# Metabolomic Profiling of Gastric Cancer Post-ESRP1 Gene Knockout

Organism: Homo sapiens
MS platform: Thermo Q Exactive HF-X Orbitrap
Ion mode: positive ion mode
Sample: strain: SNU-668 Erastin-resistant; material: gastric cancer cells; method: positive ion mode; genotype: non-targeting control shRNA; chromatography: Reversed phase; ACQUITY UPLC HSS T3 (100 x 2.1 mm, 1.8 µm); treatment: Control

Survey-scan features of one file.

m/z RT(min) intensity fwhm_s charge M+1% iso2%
243.1335 3.69 1.1e6 4 - - -
74.0327 3.69 2.7e6 8 - - -
84.0675 3.69 1.9e6 4 - - -
102.0916 3.70 1.1e7 15 - - -
91.0577 3.71 2.9e6 8 - - -
84.0782 3.71 1.6e6 9 - - -
132.1018 3.72 8.8e6 2 - - -
105.0035 3.72 4.9e6 15 - - -
438.1977 3.72 1.1e6 6 - - -
107.0010 3.72 1.0e6 99 - - -
144.0687 3.72 1.9e6 28 - - -
506.5819 3.72 1.9e6 3 3 70 -
83.0860 3.73 4.5e6 2 - - -
103.1120 3.75 7.5e6 4 - - -
464.2511 3.75 9.6e5 3 - - -
1037.5110 3.76 9.4e5 7 - - -
777.8840 3.77 1.4e7 6 - - -
100.0246 3.77 1.2e7 4 - - -
82.0142 3.77 1.1e7 2 - - -
95.0442 3.77 9.9e6 2 - - -
777.6333 3.77 8.8e6 6 2 103 -
86.0969 3.77 3.3e6 70 - - -
783.3762 3.77 2.8e6 6 - - -
783.6274 3.77 2.1e6 6 - - -
437.8632 3.77 1.6e6 6 - - -
783.1254 3.77 1.4e6 5 - - -
467.3220 3.77 1.1e6 5 - - -
627.3028 3.78 1.2e6 5 - - -
540.5264 3.78 1.1e6 6 - - -
281.0948 3.78 8.8e5 3 - - -
626.7008 3.78 8.1e5 6 - - -
1036.5092 3.79 1.2e6 5 3 109 -
530.2615 3.79 1.1e6 4 3 95 -
778.3851 3.79 6.2e6 7 - - -
783.8768 3.79 1.7e6 6 - - -
789.1198 3.79 1.1e6 2 - - -
753.3289 3.79 8.1e5 4 - - -
778.6362 3.80 3.2e6 6 - - -
626.9023 3.80 1.2e6 7 - - -
82.0142 3.81 1.2e7 4 - - -
114.0735 3.81 8.6e6 6 1 7 -
81.0703 3.81 2.8e6 9 - - -
74.0328 3.81 2.7e6 7 - - -
778.8864 3.81 1.3e6 6 - - -
627.1019 3.81 1.3e6 5 - - -
103.1120 3.82 7.8e6 2 - - -
564.3576 3.82 1.3e6 3 - - -
784.1275 3.82 1.3e6 7 - - -
170.0626 3.83 1.1e6 4 - - -
94.0653 3.84 1.0e6 2 - - -
195.1013 3.85 2.5e6 240 - - -
82.0142 3.87 1.1e7 2 - - -
91.0577 3.87 2.8e6 42 - - -
759.1711 3.87 1.8e6 11 - - -
95.5458 3.87 1.3e6 23 - - -
84.0782 3.87 1.8e6 8 - - -
948.4630 3.88 1.9e6 10 - - -
758.7711 3.90 2.0e6 10 - - -
695.0381 3.90 1.6e6 3 3 90 -
949.2113 3.90 8.2e5 3 - - -
594.3062 3.91 2.3e6 7 - - -
763.1646 3.91 8.7e5 8 - - -
74.0328 3.92 2.8e6 7 - - -
495.0887 3.92 1.4e6 3 - - -
759.5709 3.92 1.1e6 10 - - -
598.4985 3.92 8.6e5 6 - - -
83.5363 3.93 1.2e7 36 - - -
114.0735 3.93 9.7e6 3 - - -
948.7132 3.93 1.8e6 8 - - -
88.1125 3.94 6.1e6 64 - - -
83.0860 3.94 5.1e6 16 - - -
198.1273 3.94 1.3e6 5 - - -
132.1018 3.94 1.0e7 17 - - -
94.0654 3.94 1.2e6 6 - - -
608.3834 3.94 1.2e6 3 - - -
954.2031 3.94 8.1e5 8 - - -
593.7045 3.95 2.2e6 17 - - -
266.0161 3.95 8.8e5 19 - - -
104.0625 3.96 9.0e5 7 - - -
281.1952 3.97 2.0e6 10 - - -
303.1770 3.97 1.9e6 11 - - -
172.1329 3.97 1.0e6 15 - - -
637.3125 3.97 9.3e5 3 - - -
758.9712 3.97 2.2e6 9 - - -
948.9630 3.97 9.7e5 9 - - -
144.0686 3.98 2.0e6 8 - - -
763.3641 3.98 1.1e6 12 - - -
82.0142 3.99 1.1e7 8 - - -
758.5711 3.99 1.2e6 8 - - -
102.0916 4.00 1.2e7 4 - - -
95.0442 4.00 1.1e7 14 - - -
260.1850 4.00 1.0e7 3 1 16 -
948.2121 4.00 1.5e6 10 - - -
759.3724 4.00 1.4e6 3 - - -
103.1120 4.01 8.3e6 4 - - -
83.0860 4.01 5.5e6 8 - - -
495.2553 4.01 1.4e6 14 3 56 -
571.0961 4.03 1.0e6 3 - - -
103.5608 4.04 1.3e7 22 - - -
95.0442 4.04 1.2e7 6 - - -
736.1625 4.04 8.8e5 4 - - -
302.2068 4.04 8.5e5 3 - - -
74.0327 4.05 3.4e6 11 - - -
495.4228 4.05 1.2e6 6 - - -
100.0246 4.05 1.3e7 6 - - -
82.0142 4.05 1.3e7 9 - - -
88.0761 4.05 6.2e6 13 - - -
742.6306 4.05 1.3e6 3 - - -
494.9211 4.05 1.0e6 13 - - -
594.1056 4.06 3.2e6 19 - - -
94.0652 4.06 1.0e6 4 - - -
652.4104 4.06 8.2e5 2 - - -
88.1125 4.07 6.0e6 4 - - -
593.9050 4.08 3.8e6 18 - - -
289.1572 4.08 2.1e6 3 - - -
741.8789 4.08 1.2e6 13 - - -
598.7000 4.08 8.3e5 4 - - -
132.1018 4.09 8.9e6 4 - - -
279.1695 4.09 1.6e6 5 - - -
470.3691 4.10 2.2e6 4 1 24 -
435.3318 4.10 2.0e6 4 1 23 -
594.5066 4.10 2.0e6 2 - - -
475.3245 4.11 1.0e7 4 1 25 -
238.1596 4.11 6.9e6 4 2 35 -
511.2884 4.11 4.6e6 3 1 36 40
498.4003 4.11 3.4e6 4 1 31 -
538.3071 4.11 1.4e6 3 1 41 -
114.0735 4.12 9.4e6 5 - - -
491.2985 4.12 2.2e6 4 1 36 -
742.1298 4.12 1.6e6 9 - - -
503.7991 4.12 1.5e6 2 - - -
94.0653 4.12 1.1e6 4 - - -
84.0783 4.12 2.1e6 6 - - -
170.0628 4.12 1.4e6 4 - - -
102.0916 4.13 1.2e7 4 - - -
742.3805 4.13 1.5e6 11 - - -
325.2212 4.14 8.6e5 12 - - -
205.0917 4.15 8.3e5 76 - - -
95.0442 4.15 1.2e7 4 - - -
103.1120 4.15 8.1e6 2 - - -
100.0246 4.16 1.4e7 4 1 3 -
357.2348 4.16 1.4e6 1 - - -
347.2032 4.18 1.8e6 9 - - -
83.0860 4.19 4.7e6 3 - - -
389.5341 4.19 1.5e6 3 3 90 -
256.2629 4.19 1.3e6 56 - - -
572.8130 4.20 3.4e6 3 2 62 -
583.7987 4.20 1.6e6 2 2 50 -
74.0328 4.21 3.3e6 7 - - -
360.2118 4.22 2.4e6 3 1 18 -
84.0953 4.22 2.4e6 6 - - -
104.0610 4.22 2.1e6 15 - - -
201.1230 4.22 8.9e5 4 - - -
100.0247 4.25 1.4e7 5 - - -
82.0143 4.25 1.3e7 6 - - -
145.0344 4.25 2.4e6 182 - - -
710.2199 4.25 9.0e5 17 - - -
132.1018 4.26 7.2e6 10 - - -
83.0860 4.26 5.3e6 10 1 11 10
74.0329 4.26 3.2e6 4 - - -
379.2481 4.26 9.7e5 3 - - -
102.0916 4.29 1.3e7 6 - - -
88.0761 4.29 6.4e6 22 - - -
194.1173 4.29 1.0e6 31 - - -
710.0765 4.29 1.1e6 7 - - -
100.0246 4.31 1.4e7 3 - - -
792.0764 4.31 1.7e6 10 - - -
186.1123 4.31 9.3e5 4 - - -
170.0627 4.32 1.7e6 7 - - -
82.5513 4.32 8.2e5 8 - - -
83.5363 4.33 1.4e7 20 - - -
95.0442 4.33 1.3e7 7 - - -
103.1120 4.33 7.8e6 4 - - -
709.7909 4.33 8.8e5 6 - - -
709.9338 4.33 1.1e6 11 - - -
792.4096 4.34 1.0e6 17 - - -
770.7321 4.34 8.4e5 15 - - -
100.0246 4.35 1.3e7 2 - - -
204.1225 4.35 1.7e6 3 - - -
594.3068 4.35 8.8e5 4 - - -
401.2610 4.36 1.2e6 2 - - -
678.9223 4.36 1.1e6 6 - - -
102.0918 4.37 1.1e7 3 - - -
74.0328 4.37 3.4e6 7 - - -
84.0667 4.37 2.3e6 6 - - -
828.2568 4.37 1.8e6 10 - - -
104.0620 4.37 1.4e6 5 - - -
828.4222 4.37 1.4e6 13 - - -
150.0265 4.37 1.3e6 144 - - -
594.4322 4.37 1.2e6 5 - - -
771.0664 4.37 8.0e5 7 - - -
103.1120 4.37 8.3e6 6 - - -
304.2110 4.37 1.9e6 4 - - -
82.0142 4.39 1.3e7 9 - - -
74.0333 4.40 3.0e6 7 - - -
621.5692 4.40 8.6e5 4 - - -
827.7538 4.40 8.0e5 3 - - -
792.2425 4.41 1.5e6 4 - - -
621.3178 4.41 9.5e5 4 - - -
950.2888 4.42 8.0e5 7 - - -
